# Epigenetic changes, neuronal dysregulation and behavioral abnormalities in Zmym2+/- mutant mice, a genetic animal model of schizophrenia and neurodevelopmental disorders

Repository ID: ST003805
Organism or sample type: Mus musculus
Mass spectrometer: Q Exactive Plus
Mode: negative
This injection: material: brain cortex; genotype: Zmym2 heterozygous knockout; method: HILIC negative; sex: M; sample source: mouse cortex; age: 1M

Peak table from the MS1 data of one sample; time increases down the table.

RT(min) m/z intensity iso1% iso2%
3.89 268.801 1.4e5 - -
3.89 304.152 1.4e5 - -
3.89 125.072 1.3e5 - -
3.89 231.099 4.2e5 - -
3.89 278.071 4.1e5 - -
3.89 217.790 2.4e5 - -
3.90 124.999 3.0e5 - -
3.90 461.269 2.7e5 - -
3.90 110.985 2.3e5 - -
3.90 169.062 2.2e5 - -
3.90 321.082 1.8e5 - -
3.90 455.086 1.4e5 - -
3.90 113.036 1.4e6 8 -
3.90 322.078 5.4e5 13 -
3.90 254.080 2.2e5 - -
3.90 400.055 2.2e5 - -
3.90 125.072 2.0e5 - -
3.90 292.086 1.2e5 - -
3.91 217.083 1.1e6 - -
3.91 218.095 3.3e5 - -
3.91 281.249 2.3e5 - -
3.91 82.030 1.2e6 - -
3.91 114.020 1.2e6 - -
3.91 204.088 7.0e5 13 -
3.91 173.057 3.9e5 - -
3.91 203.068 3.6e5 - -
3.91 95.025 2.3e5 - -
3.91 268.086 1.6e5 - -
3.91 190.072 1.3e5 - -
3.92 144.030 8.8e5 8 -
3.92 124.999 5.9e5 - -
3.92 345.142 3.3e5 - -
3.92 74.024 1.4e5 - -
3.93 92.928 1.3e6 - -
3.93 234.922 7.8e5 - -
3.93 97.988 4.9e5 - -
3.93 288.909 4.8e5 - -
3.93 170.834 2.3e5 - -
3.93 150.887 2.2e5 - -
3.93 286.912 1.2e6 - -
3.93 233.925 1.1e6 12 6
3.93 292.892 1.0e6 - -
3.93 310.903 9.3e5 23 14
3.93 246.941 4.3e5 - -
3.93 73.030 4.3e5 - -
3.93 268.902 3.3e5 - -
3.93 300.040 3.2e5 - -
3.93 370.870 2.9e5 - -
3.93 287.912 1.9e5 - -
3.93 293.891 1.7e5 - -
3.93 270.899 1.6e5 - -
3.93 364.890 1.3e5 - -
3.93 99.009 3.7e5 - -
3.93 119.947 2.5e5 - -
3.93 346.880 1.4e5 - -
3.94 302.001 2.0e5 - -
3.94 147.030 1.4e5 - -
3.94 76.970 5.1e5 - -
3.94 83.014 2.4e5 - -
3.94 379.979 1.3e5 - -
3.95 185.994 9.7e5 8 34
3.95 160.912 5.3e5 - -
3.95 208.985 2.2e5 - -
3.95 95.025 1.6e5 - -
3.95 361.968 1.3e5 - -
3.95 124.999 1.3e6 - -
3.96 279.060 9.4e5 13 -
3.96 210.039 2.9e5 - -
3.96 275.032 2.4e5 - -
3.96 150.017 1.8e5 - -
3.96 121.030 1.6e5 - -
3.96 296.087 1.3e5 - -
3.96 103.040 6.4e5 6 -
3.96 183.024 5.9e5 - -
3.96 140.018 3.4e5 - -
3.96 149.046 3.2e5 - -
3.96 213.013 1.1e6 8 -
3.96 282.071 2.4e5 - -
3.96 111.009 1.5e5 - -
3.97 76.970 6.9e5 - -
3.97 122.976 2.0e5 - -
3.97 123.992 1.3e6 - -
3.97 73.030 6.4e5 - -
3.98 94.981 6.0e5 - -
3.98 152.996 4.3e5 - -
3.98 124.999 1.4e6 - -
3.98 97.988 5.4e5 4 -
3.98 101.024 4.4e5 - -
3.98 127.051 3.6e5 - -
3.98 108.996 2.5e5 - -
4.00 158.912 5.5e5 - -
4.00 101.024 5.3e5 - -
4.00 213.997 1.4e5 - -
4.00 216.024 1.3e5 - -
4.00 99.009 7.7e5 5 -
4.00 85.030 6.9e5 - -
4.00 185.013 6.3e5 5 -
4.00 116.035 4.9e5 7 -
4.00 307.115 3.3e5 15 -
4.00 122.976 2.3e5 - -
4.00 302.055 2.1e5 - -
4.00 155.992 2.1e5 - -
4.00 183.987 1.8e5 - -
4.00 141.017 1.4e6 - -
4.00 191.020 1.1e6 7 -
4.00 98.025 2.7e5 - -
4.00 231.024 2.5e5 - -
4.00 72.009 2.4e5 - -
4.01 106.981 2.6e5 - -
4.01 365.136 3.2e5 23 -
4.01 120.038 1.3e5 - -
4.02 411.306 4.0e5 25 -
4.02 253.131 2.3e5 - -
4.03 123.992 1.2e6 - -
4.03 73.030 3.0e5 - -
4.03 97.988 5.3e5 - -
4.03 130.087 2.7e5 - -
4.04 72.009 3.9e5 - -
4.04 199.073 2.9e5 - -
4.04 122.976 2.2e5 - -
4.04 173.009 9.3e5 - -
4.04 75.009 5.0e5 - -
4.04 161.994 2.2e5 - -
4.04 155.083 1.8e5 - -
4.04 140.012 1.3e5 - -
4.05 333.050 1.4e6 10 7
4.05 124.999 1.3e6 - -
4.05 134.046 2.2e5 - -
4.05 263.058 1.4e5 - -
4.05 230.040 1.3e5 - -
4.05 142.999 2.4e5 - -
4.06 124.999 1.4e6 - -
4.06 154.062 4.3e5 7 -
4.07 179.056 2.5e5 - -
4.07 272.087 1.5e5 - -
4.07 95.997 2.2e5 - -
4.07 127.999 1.3e5 - -
4.08 105.019 1.4e6 - -
4.08 189.013 8.7e5 3 -
4.08 186.039 6.1e5 - -
4.09 128.035 3.3e5 - -
4.09 280.104 1.7e5 - -
4.10 146.966 9.1e5 - -
4.10 334.126 3.1e5 16 -
4.10 122.976 2.5e5 - -
4.10 253.021 2.1e5 - -
4.11 321.064 1.9e5 - -
4.11 211.002 2.5e5 - -
4.12 136.937 1.4e5 - -
4.13 122.976 2.0e5 - -
4.14 98.025 1.3e5 - -
4.14 76.970 8.1e5 - -
4.14 94.981 6.4e5 - -
4.14 129.020 6.7e5 - -
4.15 130.087 2.6e5 - -
4.15 124.999 1.3e6 - -
4.16 123.992 1.2e6 - -
4.16 97.988 5.3e5 - -
4.17 187.982 4.7e5 - -
4.17 189.997 3.1e5 - -
4.17 239.115 1.7e5 - -
4.17 128.035 1.6e5 - -
4.18 129.019 6.9e5 - -
4.18 469.101 4.7e5 20 -
4.18 248.003 4.7e5 - -
4.18 73.030 2.8e5 - -
4.18 72.993 1.7e5 - -
4.18 383.115 2.2e5 - -
4.18 106.981 1.3e5 - -
4.19 230.115 1.5e5 - -
4.19 175.025 2.3e5 - -
4.19 483.117 2.3e5 - -
4.20 104.007 3.0e5 - -
4.21 129.019 5.4e5 - -
4.21 73.030 2.6e5 - -
4.21 261.029 1.4e5 - -
4.22 450.095 8.3e5 - -
4.22 321.045 3.6e5 13 -
4.22 124.999 1.3e6 - -
4.22 123.992 1.2e6 - -
4.22 72.993 2.5e5 - -
4.23 130.088 3.0e5 - -
4.23 175.025 2.6e5 - -
4.24 174.041 8.2e5 - -
4.24 143.992 2.5e5 - -
4.24 266.088 2.2e5 - -
4.24 74.025 1.5e5 - -
4.25 71.014 8.4e5 - -
4.25 117.019 9.7e5 7 -
4.26 87.009 1.0e6 - -
4.26 72.993 4.2e5 - -
4.27 381.085 5.3e5 18 -
4.27 124.007 3.5e5 - -
4.27 99.009 2.6e5 - -
4.27 221.011 2.5e5 - -
4.27 73.030 2.4e5 - -
4.28 117.019 1.2e6 - -
4.28 71.014 1.0e6 - -
4.28 181.051 3.6e5 15 -
4.28 201.997 1.8e5 - -
4.28 97.988 5.2e5 - -
4.29 217.033 7.9e5 12 -
4.29 87.009 1.3e6 - -
4.30 124.999 1.2e6 - -
4.30 94.981 4.9e5 - -
4.30 239.015 1.8e5 - -
4.30 135.046 1.5e5 - -
4.31 135.014 1.6e5 - -
4.31 123.992 1.1e6 - -
4.31 157.012 3.1e5 - -
4.33 97.988 5.2e5 6 -
4.33 123.992 1.1e6 - -
4.33 135.036 4.3e5 - -
4.33 135.041 1.2e5 - -
4.34 124.999 1.2e6 - -
4.34 155.010 6.5e5 - -
4.34 73.030 2.5e5 - -
4.34 135.038 2.2e5 - -
4.34 390.102 1.8e5 - -
4.34 392.073 1.4e5 - -
4.34 94.981 6.1e5 - -
4.34 131.083 5.5e5 - -
4.34 155.046 4.2e5 12 -
4.34 169.012 2.0e5 - -
4.35 76.970 8.0e5 - -
4.35 87.009 1.3e6 - -
4.35 123.992 1.2e6 - -
4.35 124.007 3.5e5 - -
4.35 290.089 1.3e5 - -
4.36 94.981 5.2e5 - -
4.36 136.937 1.5e5 - -
4.36 391.070 9.2e5 - -
4.36 170.046 4.1e5 6 -
4.36 419.065 3.2e5 - -
4.37 433.297 3.8e5 - -
4.37 73.030 2.4e5 - -
4.38 111.020 3.9e5 - -
4.38 124.007 3.7e5 - -
4.38 177.040 3.2e5 - -
4.38 114.020 1.5e5 - -
4.38 165.041 1.5e6 - -
4.38 390.073 2.6e5 - -
4.38 119.035 1.3e5 - -
4.39 200.990 3.1e5 - -
4.39 99.009 3.0e5 - -
4.39 253.021 3.0e5 - -
4.39 129.020 2.9e5 - -
4.39 122.976 2.6e5 - -
4.39 234.922 1.3e5 - -
4.39 170.960 1.3e5 - -
4.39 232.925 1.3e6 - -
4.39 156.944 5.7e5 - -
4.39 176.043 4.4e5 - -
4.39 119.017 3.0e5 - -
4.39 285.047 3.1e5 - -
4.39 246.941 2.8e5 - -
4.40 155.947 9.2e5 - -
4.40 146.966 8.9e5 - -
4.40 187.973 3.2e5 - -
4.40 292.892 2.1e5 - -
4.40 76.970 7.5e5 - -
4.40 176.047 6.0e5 15 5
4.40 201.026 2.3e5 - -
4.40 169.963 1.8e5 - -
4.40 136.937 1.4e5 - -
4.41 94.981 6.4e5 - -
4.41 259.013 2.6e5 - -
4.41 127.001 2.1e5 - -
4.41 233.925 2.0e5 - -
4.41 122.976 3.1e5 - -
4.41 95.997 1.7e5 - -
4.42 97.988 4.4e5 - -
4.42 156.078 2.0e5 - -
4.42 173.958 9.1e5 16 -
4.42 255.108 4.8e5 - -
4.42 124.007 3.3e5 - -
4.42 193.054 2.6e5 - -
4.42 208.073 1.6e5 - -
4.42 95.997 1.5e5 - -
4.43 174.108 1.7e5 - -
4.43 76.970 8.1e5 - -
4.43 94.981 6.9e5 - -
4.43 99.008 2.9e5 - -
4.44 124.999 1.2e6 - -
4.44 129.019 3.4e5 - -
4.44 124.007 3.3e5 - -
4.44 156.952 1.3e5 - -
4.45 115.004 8.9e5 - -
4.45 283.069 8.4e5 10 -
4.45 142.999 5.1e5 - -
4.45 122.976 2.6e5 - -
4.45 188.971 2.4e5 - -
4.45 97.988 4.6e5 - -
4.46 124.999 1.1e6 - -
4.46 123.992 1.0e6 - -
4.46 76.970 7.6e5 - -
4.46 73.030 2.9e5 - -
4.46 99.009 3.8e5 - -
4.47 123.992 9.8e5 - -
4.47 363.075 4.1e5 - -
4.47 122.976 2.4e5 - -
4.48 87.009 1.2e6 - -
4.48 71.014 9.5e5 - -
4.48 95.997 1.6e5 - -
4.48 83.014 1.5e5 - -
4.49 73.030 2.7e5 - -
4.50 99.009 5.0e5 - -
4.50 110.985 1.5e5 - -
4.50 78.959 1.4e5 - -
4.51 129.020 4.6e5 - -
4.51 195.125 1.5e5 - -
4.52 124.999 1.0e6 - -
4.52 99.008 4.9e5 - -
4.52 147.030 2.3e5 - -
4.52 358.016 1.9e5 - -
4.52 321.119 1.4e5 - -
4.52 437.075 1.3e6 16 4
4.52 101.024 4.4e5 - -
4.52 324.093 4.1e5 - -
4.52 154.062 3.8e5 - -
4.52 356.045 2.0e5 - -
4.52 273.474 1.7e5 - -
4.52 78.959 1.5e5 - -
4.52 455.085 1.2e5 - -
4.53 569.067 3.1e5 - -
4.53 459.027 2.6e5 - -
4.53 377.024 3.6e5 - -
4.53 75.009 5.1e5 - -
4.53 295.020 2.4e5 - -
4.53 437.045 2.3e5 - -
4.53 272.599 2.2e5 - -
4.54 76.970 8.8e5 - -
4.54 94.981 6.8e5 - -
4.54 83.014 2.0e5 - -
4.54 123.992 8.5e5 - -
4.54 110.985 1.7e5 - -
4.55 436.079 3.0e5 - -
4.55 124.988 1.5e5 - -
4.55 87.009 1.2e6 - -
4.55 71.014 9.8e5 - -
4.55 130.087 2.8e5 - -
4.56 142.999 8.5e5 - -
4.56 101.024 3.8e5 - -
4.56 147.019 1.3e5 - -
4.56 99.009 7.4e5 - -
4.56 94.981 7.1e5 - -
4.57 174.041 1.5e5 - -
4.57 87.009 1.4e6 - -
4.57 122.976 2.2e5 - -
4.58 142.999 1.3e6 - -
4.58 129.020 5.0e5 - -
4.58 71.014 1.1e6 - -
4.58 83.014 2.1e5 - -
4.58 124.988 1.8e5 - -
4.58 337.078 1.7e5 23 -
4.60 135.030 1.3e6 - -
4.60 101.024 4.3e5 - -
4.60 257.987 2.2e5 - -
4.60 154.999 2.1e5 - -
4.61 142.999 1.3e6 - -
4.61 71.014 1.1e6 - -
4.61 111.020 6.2e5 5 -
4.61 226.103 3.7e5 - -
4.61 122.976 3.3e5 - -
4.61 75.009 2.5e5 - -
4.62 310.077 1.9e5 - -
4.62 136.937 1.4e5 - -
4.62 155.947 8.2e5 - -
4.62 358.947 1.3e5 - -
4.63 188.971 1.9e5 - -
4.63 169.963 1.4e5 - -
4.63 87.009 1.4e6 - -
4.63 142.020 6.5e5 - -
4.63 122.976 2.7e5 - -
4.63 285.047 2.4e5 - -
4.63 253.021 2.2e5 - -
4.63 194.940 1.3e5 - -
4.63 168.963 1.3e6 - -
4.63 232.925 1.1e6 - -
4.63 94.981 8.0e5 - -
4.63 97.988 4.2e5 - -
4.63 73.030 2.6e5 - -
4.63 286.974 1.6e5 - -
4.64 124.999 9.6e5 - -
4.64 131.083 4.7e5 - -
4.64 99.006 4.6e5 - -
4.64 305.024 2.1e5 - -
4.64 246.941 2.1e5 - -
4.64 390.255 1.3e5 - -
4.64 176.984 1.3e5 - -
4.64 123.992 9.8e5 - -
4.64 233.925 1.7e5 - -
4.64 143.021 1.3e5 - -
4.65 223.020 4.3e5 8 -
4.65 292.892 1.9e5 - -
4.65 156.952 1.4e5 - -
4.65 94.981 8.4e5 - -
4.65 156.944 5.5e5 - -
4.65 204.971 2.4e5 - -
4.65 187.973 2.4e5 - -
